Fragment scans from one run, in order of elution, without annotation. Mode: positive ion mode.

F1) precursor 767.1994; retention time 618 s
| m/z | rel. int. |
|---|---|
| 117.0928 | 26 |
| 157.1025 | 35 |
| 175.1344 | 29 |
| 389.2561 | 35 |
| 540.8645 | 25 |
| 547.3826 | 27 |
| 612.9865 | 25 |
| 621.4191 | 40 |
| 725.5020 | 37 |
| 725.8651 | 43 |
| 726.5059 | 27 |
| 740.4928 | 26 |
| 740.8386 | 39 |
| 745.1853 | 36 |
| 764.1801 | 43 |
| 764.5179 | 100 |
| 764.8559 | 45 |
| 765.5121 | 49 |

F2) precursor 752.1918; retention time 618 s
| m/z | rel. int. |
|---|---|
| 117.0921 | 26 |
| 175.1287 | 26 |
| 247.8255 | 30 |
| 389.2605 | 28 |
| 438.2932 | 23 |
| 467.3023 | 26 |
| 467.8138 | 31 |
| 489.3196 | 24 |
| 525.3407 | 40 |
| 725.5015 | 51 |
| 725.8272 | 80 |
| 726.1622 | 100 |
| 726.5048 | 34 |
| 726.8215 | 40 |
| 749.0361 | 23 |
| 749.5062 | 44 |
| 749.8392 | 60 |
| 750.1785 | 81 |

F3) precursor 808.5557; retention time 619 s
| m/z | rel. int. |
|---|---|
| 157.1229 | 13 |
| 267.1635 | 11 |
| 504.3263 | 12 |
| 611.9213 | 11 |
| 725.5019 | 11 |
| 725.8255 | 21 |
| 788.8700 | 14 |
| 789.2023 | 40 |
| 789.5472 | 26 |
| 789.8763 | 14 |
| 804.2161 | 61 |
| 804.5431 | 100 |
| 804.7700 | 10 |
| 804.8842 | 59 |
| 805.2240 | 26 |
| 805.5552 | 10 |
| 806.5711 | 38 |
| 808.5541 | 100 |

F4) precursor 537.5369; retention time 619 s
| m/z | rel. int. |
|---|---|
| 149.0938 | 6 |
| 160.9808 | 5 |
| 162.9534 | 4 |
| 173.0505 | 5 |
| 244.9070 | 7 |
| 251.1215 | 4 |
| 259.7891 | 7 |
| 281.2986 | 31 |
| 282.2789 | 100 |
| 283.2863 | 19 |
| 299.3056 | 29 |
| 310.3092 | 7 |
| 359.2424 | 5 |
| 363.2651 | 7 |
| 398.8364 | 5 |
| 489.8008 | 6 |
| 535.1729 | 5 |
| 537.5366 | 93 |

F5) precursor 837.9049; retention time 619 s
| m/z | rel. int. |
|---|---|
| 139.0703 | 6 |
| 173.0781 | 6 |
| 175.1328 | 6 |
| 344.9152 | 7 |
| 496.8458 | 6 |
| 546.3503 | 8 |
| 725.8321 | 16 |
| 774.5276 | 7 |
| 779.5092 | 7 |
| 789.5372 | 10 |
| 804.2129 | 7 |
| 822.9249 | 7 |
| 833.5680 | 20 |
| 833.9205 | 7 |
| 834.5685 | 10 |
| 835.5989 | 13 |
| 836.2295 | 14 |
| 837.9023 | 100 |

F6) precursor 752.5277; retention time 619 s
| m/z | rel. int. |
|---|---|
| 81.0313 | 29 |
| 101.0951 | 20 |
| 117.0918 | 30 |
| 175.1320 | 39 |
| 215.1431 | 20 |
| 339.8965 | 29 |
| 438.2878 | 30 |
| 496.3254 | 27 |
| 563.3714 | 27 |
| 605.3935 | 37 |
| 725.8407 | 31 |
| 726.1640 | 100 |
| 726.4944 | 51 |
| 734.9039 | 18 |
| 749.4990 | 51 |
| 749.8378 | 75 |
| 750.1727 | 84 |
| 750.5139 | 35 |

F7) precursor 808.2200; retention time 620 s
| m/z | rel. int. |
|---|---|
| 117.0904 | 6 |
| 725.8383 | 18 |
| 755.1882 | 8 |
| 759.5350 | 6 |
| 759.8536 | 9 |
| 789.0425 | 5 |
| 789.2174 | 11 |
| 789.8723 | 7 |
| 803.8828 | 28 |
| 804.2150 | 100 |
| 804.5510 | 59 |
| 804.7844 | 9 |
| 804.8821 | 30 |
| 805.2200 | 16 |
| 805.5518 | 15 |
| 805.8818 | 6 |
| 806.5679 | 25 |
| 808.2151 | 58 |

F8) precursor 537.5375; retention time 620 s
| m/z | rel. int. |
|---|---|
| 82.9451 | 7 |
| 201.0755 | 4 |
| 203.0502 | 7 |
| 217.1059 | 5 |
| 281.2952 | 15 |
| 282.2798 | 100 |
| 283.2811 | 25 |
| 299.3071 | 40 |
| 300.3090 | 14 |
| 310.3082 | 5 |
| 369.1469 | 4 |
| 370.0924 | 4 |
| 477.1971 | 5 |
| 489.8087 | 8 |
| 534.3586 | 6 |
| 537.5386 | 100 |

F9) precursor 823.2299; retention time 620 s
| m/z | rel. int. |
|---|---|
| 206.1286 | 7 |
| 408.2591 | 7 |
| 670.4489 | 8 |
| 725.4924 | 6 |
| 725.8378 | 10 |
| 764.1355 | 5 |
| 774.8562 | 8 |
| 789.1783 | 7 |
| 802.8659 | 8 |
| 803.8807 | 5 |
| 818.8854 | 10 |
| 819.2285 | 18 |
| 819.5743 | 25 |
| 820.5667 | 12 |
| 821.0831 | 7 |
| 821.2652 | 9 |
| 821.5652 | 8 |
| 823.2248 | 100 |

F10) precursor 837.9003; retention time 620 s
| m/z | rel. int. |
|---|---|
| 117.0910 | 7 |
| 173.0769 | 6 |
| 345.2343 | 5 |
| 467.3217 | 5 |
| 554.3788 | 5 |
| 563.3624 | 5 |
| 740.8366 | 4 |
| 756.5310 | 6 |
| 759.1765 | 6 |
| 768.1905 | 6 |
| 774.5262 | 7 |
| 779.1993 | 5 |
| 798.9843 | 6 |
| 834.0569 | 6 |
| 834.0958 | 7 |
| 835.9111 | 12 |
| 836.1135 | 6 |
| 837.9017 | 100 |

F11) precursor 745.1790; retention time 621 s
| m/z | rel. int. |
|---|---|
| 117.0891 | 4 |
| 254.1782 | 3 |
| 267.1762 | 4 |
| 273.1859 | 3 |
| 467.3086 | 3 |
| 725.4954 | 22 |
| 725.8282 | 17 |
| 726.1671 | 10 |
| 726.4907 | 3 |
| 729.4769 | 3 |
| 740.8340 | 4 |
| 741.1752 | 28 |
| 741.5100 | 17 |
| 741.8433 | 9 |
| 742.1735 | 9 |
| 743.1844 | 4 |
| 743.5255 | 7 |
| 745.1787 | 100 |

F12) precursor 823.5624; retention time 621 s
| m/z | rel. int. |
|---|---|
| 447.2979 | 6 |
| 487.3215 | 6 |
| 546.3162 | 6 |
| 707.4675 | 7 |
| 725.8462 | 7 |
| 768.5145 | 6 |
| 769.5125 | 7 |
| 774.1885 | 8 |
| 803.5533 | 6 |
| 803.8788 | 13 |
| 819.1456 | 10 |
| 819.2156 | 11 |
| 819.8928 | 11 |
| 820.0781 | 10 |
| 820.5518 | 10 |
| 821.0435 | 7 |
| 821.2617 | 9 |
| 823.5597 | 100 |

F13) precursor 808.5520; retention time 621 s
| m/z | rel. int. |
|---|---|
| 99.0763 | 4 |
| 352.9132 | 4 |
| 725.5030 | 6 |
| 726.5061 | 5 |
| 736.4773 | 4 |
| 759.5305 | 5 |
| 759.8538 | 8 |
| 760.1835 | 7 |
| 788.8864 | 8 |
| 789.5361 | 5 |
| 804.2136 | 12 |
| 804.5449 | 22 |
| 804.8871 | 18 |
| 805.2099 | 8 |
| 805.5579 | 8 |
| 806.0759 | 4 |
| 806.5626 | 10 |
| 808.5519 | 100 |

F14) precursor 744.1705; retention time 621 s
| m/z | rel. int. |
|---|---|
| 725.4927 | 6 |
| 726.1657 | 7 |
| 740.1682 | 41 |
| 740.5042 | 100 |
| 740.8403 | 57 |
| 741.1701 | 41 |
| 741.5115 | 16 |
| 742.1804 | 6 |
| 744.1670 | 20 |

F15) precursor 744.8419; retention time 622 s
| m/z | rel. int. |
|---|---|
| 117.0853 | 7 |
| 563.3707 | 3 |
| 725.5017 | 10 |
| 725.8311 | 19 |
| 726.1703 | 14 |
| 726.4864 | 7 |
| 726.8360 | 4 |
| 740.1730 | 3 |
| 740.5134 | 9 |
| 740.8397 | 36 |
| 741.1740 | 47 |
| 741.2955 | 4 |
| 741.5044 | 20 |
| 741.8422 | 5 |
| 742.1874 | 4 |
| 742.8671 | 5 |
| 743.1877 | 9 |
| 744.8435 | 100 |

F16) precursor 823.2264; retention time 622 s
| m/z | rel. int. |
|---|---|
| 397.9302 | 4 |
| 760.1819 | 7 |
| 764.5275 | 4 |
| 769.1931 | 4 |
| 774.8646 | 4 |
| 803.5344 | 5 |
| 803.8867 | 5 |
| 818.8867 | 4 |
| 819.2201 | 5 |
| 819.8976 | 6 |
| 820.0865 | 4 |
| 820.2178 | 6 |
| 820.5514 | 4 |
| 820.5880 | 4 |
| 820.8622 | 5 |
| 821.2370 | 12 |
| 821.5567 | 7 |
| 823.2284 | 100 |

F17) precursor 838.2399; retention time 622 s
| m/z | rel. int. |
|---|---|
| 99.0799 | 6 |
| 263.1618 | 6 |
| 475.2897 | 6 |
| 725.8380 | 11 |
| 759.8588 | 9 |
| 774.5219 | 7 |
| 779.1942 | 7 |
| 779.8909 | 7 |
| 788.8700 | 7 |
| 795.5399 | 6 |
| 823.2282 | 6 |
| 834.2246 | 8 |
| 834.5688 | 9 |
| 835.2549 | 6 |
| 835.6018 | 11 |
| 835.9205 | 7 |
| 836.5839 | 17 |
| 838.2380 | 100 |

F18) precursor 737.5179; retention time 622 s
| m/z | rel. int. |
|---|---|
| 117.0875 | 27 |
| 157.1203 | 19 |
| 248.1657 | 27 |
| 286.1881 | 21 |
| 371.2401 | 22 |
| 387.2302 | 24 |
| 445.2780 | 46 |
| 467.8062 | 58 |
| 505.3283 | 24 |
| 692.4534 | 25 |
| 733.5356 | 43 |
| 734.0286 | 47 |
| 734.1711 | 27 |
| 734.6924 | 20 |
| 734.8217 | 24 |
| 735.1725 | 75 |
| 735.4962 | 100 |
| 735.8366 | 73 |

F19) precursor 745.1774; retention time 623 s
| m/z | rel. int. |
|---|---|
| 175.1277 | 2 |
| 233.1749 | 2 |
| 561.3679 | 4 |
| 703.7015 | 2 |
| 724.8193 | 2 |
| 725.4952 | 6 |
| 725.8295 | 13 |
| 726.1614 | 5 |
| 726.4995 | 3 |
| 737.5104 | 2 |
| 740.8406 | 5 |
| 741.1741 | 13 |
| 741.5095 | 11 |
| 741.8571 | 4 |
| 742.1663 | 3 |
| 743.1814 | 4 |
| 743.5190 | 5 |
| 745.1767 | 100 |

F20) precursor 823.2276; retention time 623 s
| m/z | rel. int. |
|---|---|
| 117.0901 | 5 |
| 233.1761 | 3 |
| 307.7092 | 4 |
| 344.8975 | 4 |
| 605.4083 | 5 |
| 642.4578 | 4 |
| 684.4785 | 4 |
| 734.4837 | 4 |
| 774.5415 | 7 |
| 774.8641 | 5 |
| 803.5500 | 4 |
| 818.9044 | 3 |
| 819.2266 | 4 |
| 819.5668 | 13 |
| 820.5441 | 7 |
| 821.2465 | 6 |
| 821.5698 | 9 |
| 823.2240 | 100 |

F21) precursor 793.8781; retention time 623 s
| m/z | rel. int. |
|---|---|
| 389.2533 | 9 |
| 438.2727 | 9 |
| 703.7245 | 7 |
| 725.4924 | 13 |
| 740.1685 | 13 |
| 740.5129 | 17 |
| 774.1939 | 11 |
| 774.5333 | 13 |
| 774.8759 | 21 |
| 789.2017 | 15 |
| 789.5367 | 27 |
| 789.8711 | 100 |
| 790.1506 | 9 |
| 790.2094 | 60 |
| 790.5526 | 25 |
| 790.8625 | 8 |
| 791.5521 | 13 |
| 793.8773 | 86 |

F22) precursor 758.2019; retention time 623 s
| m/z | rel. int. |
|---|---|
| 117.0940 | 23 |
| 157.1255 | 20 |
| 313.1970 | 19 |
| 467.8522 | 18 |
| 505.3242 | 18 |
| 564.3680 | 19 |
| 576.3778 | 17 |
| 621.4182 | 25 |
| 725.5035 | 18 |
| 740.1874 | 18 |
| 752.5330 | 23 |
| 754.7568 | 22 |
| 754.8483 | 80 |
| 755.1780 | 98 |
| 755.3782 | 18 |
| 755.5267 | 100 |
| 755.8508 | 44 |
| 756.0349 | 32 |

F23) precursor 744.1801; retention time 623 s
| m/z | rel. int. |
|---|---|
| 115.0750 | 8 |
| 380.2456 | 5 |
| 409.2698 | 6 |
| 409.7544 | 5 |
| 545.8742 | 5 |
| 725.5038 | 12 |
| 725.8325 | 13 |
| 726.1633 | 5 |
| 726.5041 | 12 |
| 739.6833 | 5 |
| 740.1720 | 50 |
| 740.5081 | 100 |
| 740.7574 | 10 |
| 740.8422 | 69 |
| 741.0036 | 5 |
| 741.1752 | 62 |
| 741.3842 | 7 |
| 741.5129 | 26 |

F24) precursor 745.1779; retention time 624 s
| m/z | rel. int. |
|---|---|
| 117.0932 | 3 |
| 215.1432 | 3 |
| 233.1725 | 4 |
| 244.1620 | 3 |
| 267.1758 | 2 |
| 677.4330 | 3 |
| 679.4506 | 2 |
| 725.4935 | 8 |
| 725.8348 | 10 |
| 726.1699 | 7 |
| 728.9859 | 3 |
| 740.8393 | 4 |
| 741.1790 | 8 |
| 741.5126 | 7 |
| 741.8370 | 8 |
| 742.5323 | 3 |
| 743.2034 | 5 |
| 745.1774 | 100 |

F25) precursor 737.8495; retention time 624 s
| m/z | rel. int. |
|---|---|
| 99.0798 | 27 |
| 233.1741 | 17 |
| 244.1627 | 14 |
| 247.1575 | 14 |
| 247.8307 | 19 |
| 379.2283 | 15 |
| 389.2462 | 13 |
| 409.2635 | 23 |
| 447.2914 | 29 |
| 467.3045 | 15 |
| 467.8077 | 15 |
| 554.3710 | 13 |
| 583.3943 | 15 |
| 734.0224 | 27 |
| 734.8319 | 49 |
| 735.1650 | 100 |
| 735.4959 | 53 |
| 735.8287 | 23 |

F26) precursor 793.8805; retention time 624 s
| m/z | rel. int. |
|---|---|
| 117.0892 | 11 |
| 359.2276 | 9 |
| 497.3116 | 9 |
| 735.8160 | 9 |
| 740.1690 | 8 |
| 760.1719 | 8 |
| 774.1966 | 18 |
| 774.5267 | 21 |
| 774.8630 | 19 |
| 775.1856 | 8 |
| 789.5291 | 26 |
| 789.8726 | 64 |
| 790.0504 | 9 |
| 790.2065 | 32 |
| 790.5464 | 23 |
| 791.2092 | 11 |
| 791.5729 | 12 |
| 793.8826 | 100 |

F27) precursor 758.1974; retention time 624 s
| m/z | rel. int. |
|---|---|
| 286.8544 | 18 |
| 409.2673 | 42 |
| 466.3006 | 21 |
| 496.3298 | 25 |
| 563.3772 | 19 |
| 622.7806 | 20 |
| 665.4482 | 23 |
| 734.8289 | 21 |
| 740.8336 | 18 |
| 754.1752 | 38 |
| 754.5242 | 28 |
| 754.8560 | 62 |
| 755.1804 | 100 |
| 755.2652 | 18 |
| 755.4526 | 27 |
| 755.5207 | 40 |
| 755.8393 | 21 |
| 758.1991 | 55 |

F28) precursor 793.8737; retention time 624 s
| m/z | rel. int. |
|---|---|
| 559.5135 | 5 |
| 740.1732 | 7 |
| 744.1789 | 6 |
| 774.1944 | 14 |
| 774.5271 | 19 |
| 774.8599 | 7 |
| 775.5403 | 6 |
| 789.5449 | 18 |
| 789.8710 | 57 |
| 790.2097 | 31 |
| 790.5434 | 14 |
| 790.8793 | 5 |
| 791.0781 | 6 |
| 791.5438 | 9 |
| 791.8839 | 8 |
| 792.0330 | 6 |
| 792.2470 | 5 |
| 793.8766 | 100 |

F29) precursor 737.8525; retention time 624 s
| m/z | rel. int. |
|---|---|
| 101.0983 | 41 |
| 302.7133 | 37 |
| 306.2097 | 63 |
| 325.2202 | 53 |
| 438.2932 | 39 |
| 467.8016 | 37 |
| 496.3240 | 37 |
| 496.8362 | 40 |
| 583.8795 | 41 |
| 679.4683 | 37 |
| 692.7088 | 39 |
| 734.8393 | 89 |
| 735.1060 | 43 |
| 735.1680 | 82 |
| 735.4946 | 100 |
| 735.8256 | 90 |
| 736.1677 | 41 |
| 736.2485 | 41 |

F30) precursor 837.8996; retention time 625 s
| m/z | rel. int. |
|---|---|
| 99.0801 | 5 |
| 173.0795 | 13 |
| 186.1247 | 4 |
| 409.7722 | 5 |
| 613.8957 | 4 |
| 666.0803 | 4 |
| 759.5328 | 6 |
| 812.1974 | 5 |
| 834.0789 | 4 |
| 834.1689 | 4 |
| 834.5790 | 7 |
| 834.8947 | 5 |
| 835.0549 | 5 |
| 835.6097 | 14 |
| 835.9110 | 5 |
| 836.0917 | 10 |
| 836.2430 | 7 |
| 837.8989 | 100 |

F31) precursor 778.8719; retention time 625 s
| m/z | rel. int. |
|---|---|
| 725.4945 | 10 |
| 725.8456 | 6 |
| 726.1675 | 11 |
| 759.5196 | 14 |
| 759.8516 | 11 |
| 760.1882 | 4 |
| 774.5259 | 36 |
| 774.8613 | 100 |
| 775.0579 | 6 |
| 775.1941 | 79 |
| 775.5251 | 31 |
| 775.8592 | 11 |
| 776.0716 | 4 |

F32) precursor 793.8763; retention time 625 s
| m/z | rel. int. |
|---|---|
| 99.0829 | 4 |
| 186.1213 | 5 |
| 325.2175 | 6 |
| 740.4917 | 11 |
| 751.2509 | 5 |
| 774.5193 | 17 |
| 789.5432 | 16 |
| 789.8727 | 58 |
| 790.0549 | 7 |
| 790.2074 | 19 |
| 790.5576 | 17 |
| 790.8849 | 7 |
| 791.0505 | 4 |
| 791.5549 | 9 |
| 791.9014 | 8 |
| 792.0543 | 6 |
| 792.2231 | 8 |
| 793.8757 | 100 |

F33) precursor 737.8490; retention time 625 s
| m/z | rel. int. |
|---|---|
| 247.8308 | 37 |
| 380.2399 | 19 |
| 409.2686 | 61 |
| 409.7661 | 22 |
| 437.2735 | 23 |
| 438.2948 | 33 |
| 447.2882 | 23 |
| 496.8293 | 18 |
| 525.3474 | 23 |
| 582.3952 | 26 |
| 679.4596 | 22 |
| 734.0262 | 38 |
| 734.5148 | 24 |
| 734.8223 | 28 |
| 735.1645 | 100 |
| 735.4985 | 53 |
| 735.8397 | 19 |
| 736.0054 | 24 |

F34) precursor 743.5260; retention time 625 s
| m/z | rel. int. |
|---|---|
| 117.0913 | 7 |
| 267.1755 | 6 |
| 313.1989 | 6 |
| 467.3080 | 7 |
| 679.4598 | 6 |
| 725.5010 | 12 |
| 725.8264 | 7 |
| 726.1829 | 7 |
| 739.5212 | 6 |
| 739.8404 | 7 |
| 740.1708 | 100 |
| 740.2360 | 15 |
| 740.5092 | 78 |
| 740.7516 | 6 |
| 740.8431 | 77 |
| 741.1775 | 27 |
| 741.5065 | 10 |
| 741.8424 | 13 |

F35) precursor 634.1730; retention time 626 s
| m/z | rel. int. |
|---|---|
| 119.0981 | 12 |
| 252.8832 | 10 |
| 262.8314 | 11 |
| 270.9467 | 18 |
| 295.2004 | 13 |
| 334.1852 | 10 |
| 353.2200 | 10 |
| 359.2799 | 12 |
| 402.2568 | 12 |
| 409.2852 | 18 |
| 419.2017 | 10 |
| 623.2220 | 14 |
| 630.6849 | 12 |
| 630.9504 | 15 |
| 631.4517 | 44 |
| 631.9589 | 29 |
| 632.4371 | 17 |
| 634.1729 | 100 |

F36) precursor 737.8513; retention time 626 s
| m/z | rel. int. |
|---|---|
| 99.0788 | 40 |
| 117.0891 | 26 |
| 247.8295 | 35 |
| 305.8716 | 32 |
| 438.2837 | 32 |
| 467.3152 | 25 |
| 496.3259 | 48 |
| 525.3528 | 33 |
| 612.4164 | 45 |
| 641.4523 | 41 |
| 734.0281 | 44 |
| 734.5280 | 45 |
| 734.8237 | 56 |
| 735.1611 | 100 |
| 735.4947 | 80 |
| 735.5748 | 26 |
| 735.8317 | 55 |
| 736.1678 | 41 |

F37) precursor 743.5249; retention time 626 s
| m/z | rel. int. |
|---|---|
| 99.0781 | 8 |
| 175.1307 | 9 |
| 233.1796 | 7 |
| 679.4470 | 8 |
| 699.4788 | 7 |
| 725.5014 | 17 |
| 725.8270 | 19 |
| 726.1649 | 7 |
| 739.9730 | 7 |
| 740.1703 | 75 |
| 740.2328 | 10 |
| 740.5079 | 100 |
| 740.5850 | 8 |
| 740.8359 | 68 |
| 741.1733 | 34 |
| 741.5320 | 9 |
| 741.9707 | 7 |
| 743.5305 | 9 |

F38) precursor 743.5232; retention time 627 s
| m/z | rel. int. |
|---|---|
| 87.0440 | 13 |
| 101.0990 | 15 |
| 115.0720 | 9 |
| 117.0892 | 11 |
| 157.1253 | 10 |
| 215.1423 | 9 |
| 725.4943 | 17 |
| 725.8334 | 11 |
| 739.9920 | 18 |
| 740.1667 | 87 |
| 740.5066 | 100 |
| 740.8439 | 86 |
| 740.9926 | 12 |
| 741.1724 | 44 |
| 741.5019 | 17 |
| 741.7144 | 10 |
| 741.8503 | 12 |
| 743.5277 | 11 |

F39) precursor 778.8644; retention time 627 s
| m/z | rel. int. |
|---|---|
| 554.3761 | 5 |
| 725.4994 | 7 |
| 725.8387 | 5 |
| 726.1624 | 15 |
| 726.5076 | 5 |
| 759.5155 | 14 |
| 759.8538 | 14 |
| 760.2036 | 11 |
| 760.5254 | 5 |
| 774.5360 | 21 |
| 774.8619 | 100 |
| 775.1992 | 63 |
| 775.5413 | 30 |
| 775.8575 | 7 |
| 776.0534 | 6 |
| 776.5652 | 6 |
| 777.0508 | 6 |
| 778.8606 | 35 |

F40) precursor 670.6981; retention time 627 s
| m/z | rel. int. |
|---|---|
| 234.8291 | 11 |
| 275.1843 | 11 |
| 352.2165 | 9 |
| 352.7195 | 10 |
| 426.0784 | 9 |
| 440.2746 | 11 |
| 591.0082 | 14 |
| 642.9418 | 10 |
| 655.5913 | 10 |
| 656.9418 | 9 |
| 666.9495 | 13 |
| 667.1960 | 32 |
| 667.4260 | 12 |
| 667.6924 | 11 |
| 667.9547 | 10 |
| 668.1211 | 11 |
| 668.1852 | 12 |
| 670.6980 | 100 |

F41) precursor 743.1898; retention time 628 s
| m/z | rel. int. |
|---|---|
| 115.0739 | 6 |
| 214.1296 | 6 |
| 233.1696 | 6 |
| 409.2616 | 9 |
| 679.4651 | 8 |
| 725.8289 | 8 |
| 737.5118 | 8 |
| 739.5254 | 10 |
| 739.9902 | 7 |
| 740.0364 | 7 |
| 740.1700 | 66 |
| 740.5076 | 100 |
| 740.8386 | 62 |
| 741.0272 | 7 |
| 741.1649 | 14 |
| 741.4986 | 17 |
| 741.5435 | 6 |
| 743.1935 | 9 |

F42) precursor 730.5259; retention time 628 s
| m/z | rel. int. |
|---|---|
| 87.0420 | 13 |
| 101.0970 | 12 |
| 117.0877 | 16 |
| 166.1274 | 11 |
| 175.1282 | 15 |
| 431.2773 | 13 |
| 447.2970 | 11 |
| 457.0709 | 10 |
| 684.9735 | 18 |
| 700.9393 | 11 |
| 706.1524 | 12 |
| 726.1582 | 16 |
| 726.4966 | 76 |
| 726.8357 | 100 |
| 727.1678 | 49 |
| 727.5192 | 16 |
| 727.8369 | 22 |
| 728.9316 | 11 |

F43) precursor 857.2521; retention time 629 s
| m/z | rel. int. |
|---|---|
| 101.0742 | 14 |
| 233.1710 | 14 |
| 381.7411 | 14 |
| 504.2844 | 13 |
| 744.8479 | 13 |
| 759.5171 | 14 |
| 759.8522 | 14 |
| 808.2054 | 14 |
| 808.5530 | 18 |
| 837.5675 | 15 |
| 852.9153 | 18 |
| 853.2517 | 34 |
| 853.5738 | 24 |
| 853.9125 | 23 |
| 854.2454 | 17 |
| 855.5847 | 24 |
| 855.6422 | 14 |
| 857.2501 | 100 |

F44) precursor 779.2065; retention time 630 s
| m/z | rel. int. |
|---|---|
| 99.0806 | 13 |
| 688.4391 | 8 |
| 725.4958 | 11 |
| 725.8317 | 18 |
| 759.1863 | 7 |
| 759.5303 | 14 |
| 759.8463 | 39 |
| 760.5726 | 7 |
| 774.8624 | 52 |
| 775.1996 | 54 |
| 775.5366 | 43 |
| 775.8631 | 15 |
| 776.0096 | 8 |
| 776.0562 | 14 |
| 776.5453 | 22 |
| 777.0341 | 7 |
| 777.5474 | 19 |
| 779.1985 | 100 |

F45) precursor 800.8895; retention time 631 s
| m/z | rel. int. |
|---|---|
| 157.1224 | 13 |
| 206.1393 | 14 |
| 370.2472 | 12 |
| 475.3053 | 13 |
| 744.8439 | 100 |
| 745.1759 | 97 |
| 745.5146 | 66 |
| 774.8555 | 11 |
| 775.1797 | 12 |
| 779.1966 | 27 |
| 797.5434 | 17 |
| 797.6254 | 11 |
| 798.2028 | 12 |
| 798.5217 | 21 |
| 798.8835 | 16 |
| 799.0532 | 15 |
| 799.2200 | 13 |
| 800.8834 | 16 |
